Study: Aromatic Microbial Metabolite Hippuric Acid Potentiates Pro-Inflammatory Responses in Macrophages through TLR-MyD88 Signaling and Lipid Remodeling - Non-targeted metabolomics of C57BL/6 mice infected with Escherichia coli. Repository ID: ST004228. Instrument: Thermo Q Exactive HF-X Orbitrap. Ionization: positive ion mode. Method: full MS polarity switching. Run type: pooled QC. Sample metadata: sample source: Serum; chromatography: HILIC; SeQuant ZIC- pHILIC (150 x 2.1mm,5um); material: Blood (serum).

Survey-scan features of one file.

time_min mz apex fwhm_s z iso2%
8.61 305.1399 4.7e5 13 - -
8.61 697.1018 3.8e5 8 - -
8.61 698.1008 3.8e5 6 - -
8.61 252.0368 3.3e5 8 - -
8.61 62.7587 3.1e5 10 - -
8.63 114.0917 7.3e6 25 - -
8.63 258.1042 7.1e6 8 - -
8.63 167.0489 3.9e6 12 - -
8.63 127.0217 2.9e6 10 - -
8.63 108.0117 1.7e6 10 - -
8.63 258.0979 1.5e6 9 - -
8.63 258.1429 1.4e6 4 - -
8.63 78.0674 1.2e6 13 - -
8.63 688.5892 6.9e5 8 - -
8.63 161.0925 5.5e5 20 - -
8.63 518.0934 5.1e5 13 - -
8.63 503.0627 4.8e5 11 - -
8.63 216.0872 4.2e5 7 - -
8.63 108.0448 3.1e5 9 - -
8.63 62.7583 3.0e5 9 - -
8.63 126.4346 2.8e5 10 - -
8.65 501.0667 2.5e6 16 - -
8.65 626.0817 2.4e6 13 1 -
8.65 91.0544 1.4e6 4 - -
8.65 127.0194 1.3e6 11 - -
8.65 445.1638 1.3e6 8 - -
8.65 391.2846 5.7e5 10 - -
8.65 58.0647 5.6e5 9 - -
8.65 188.1030 5.1e5 12 - -
8.65 249.1854 4.3e5 50 - -
8.65 643.1074 3.9e5 11 - -
8.65 330.1705 3.2e5 39 - -
8.65 284.0807 3.1e5 11 - -
8.67 64.5271 7.1e6 9 - -
8.67 126.0237 6.0e6 8 - -
8.67 446.1601 5.8e6 8 1 -
8.67 184.0738 4.1e6 10 - -
8.67 174.0878 3.0e6 11 - -
8.67 126.0197 2.6e6 11 - -
8.67 362.0843 2.3e6 10 - -
8.67 126.0257 2.0e6 10 - -
8.67 280.0926 1.3e6 9 - -
8.67 336.0878 1.3e6 9 - -
8.67 98.9845 1.2e6 10 - -
8.67 126.0341 9.4e5 10 - -
8.67 64.7774 7.8e5 10 - -
8.67 86.0967 6.7e5 16 - -
8.67 361.0880 5.8e5 8 - -
8.67 634.5949 5.7e5 8 - -
8.67 64.7779 5.5e5 9 - -
8.67 469.1987 4.5e5 4 - -
8.67 300.2022 3.4e5 51 - -
8.67 331.0029 3.2e5 16 - -
8.67 171.1384 2.7e5 13 - -
8.69 259.1078 2.6e6 10 - -
8.69 233.1138 1.2e6 9 - -
8.69 247.1404 1.0e6 8 - -
8.69 284.1070 8.4e5 10 - -
8.69 259.3202 6.3e5 8 - -
8.69 256.9095 6.0e5 8 - -
8.69 368.1364 4.0e5 24 - -
8.71 258.0759 1.4e6 10 - -
8.71 219.1343 1.1e6 8 - -
8.71 258.0949 8.2e5 10 - -
8.71 393.0783 6.3e5 12 - -
8.74 86.0603 5.9e6 11 - -
8.74 309.1296 4.9e6 9 - -
8.74 127.0329 2.0e6 10 - -
8.74 231.0931 1.1e6 11 - -
8.74 206.0487 1.1e6 8 - -
8.74 57.5236 7.4e5 11 - -
8.74 398.0338 5.4e5 4 - -
8.76 204.0871 1.7e6 8 - -
8.76 114.0553 1.3e6 11 - -
8.76 57.5232 1.1e6 10 - -
8.78 195.1232 2.9e6 67 - -
8.78 131.6362 2.3e6 12 - -
8.78 148.0043 1.8e6 28 - -
8.78 73.0650 8.5e5 11 - -
8.78 72.0555 5.4e5 15 - -
8.80 132.0709 5.8e6 9 - -
8.80 215.0701 3.1e6 9 - -
8.80 361.1657 9.0e5 10 - -
8.80 158.1180 7.9e5 6 - -
8.80 314.0715 7.4e5 9 - -
8.80 90.0482 6.9e5 11 - -
8.80 87.0556 5.7e5 12 - -
8.82 115.0506 1.8e6 11 - -
8.82 343.1650 1.7e6 13 - -
8.82 72.0556 1.3e6 9 - -
8.82 457.1718 8.2e5 12 - -
8.82 345.0789 5.2e5 10 - -
8.84 94.0624 6.1e6 13 - -
8.84 132.5194 3.3e6 9 - -
8.84 87.0790 1.8e6 13 - -
8.84 57.0449 6.6e5 12 - -
8.84 348.0962 5.3e5 10 - -
8.86 458.1682 3.4e6 10 1 -
8.86 131.6370 3.1e6 6 - -
8.87 391.1024 3.9e6 10 - -
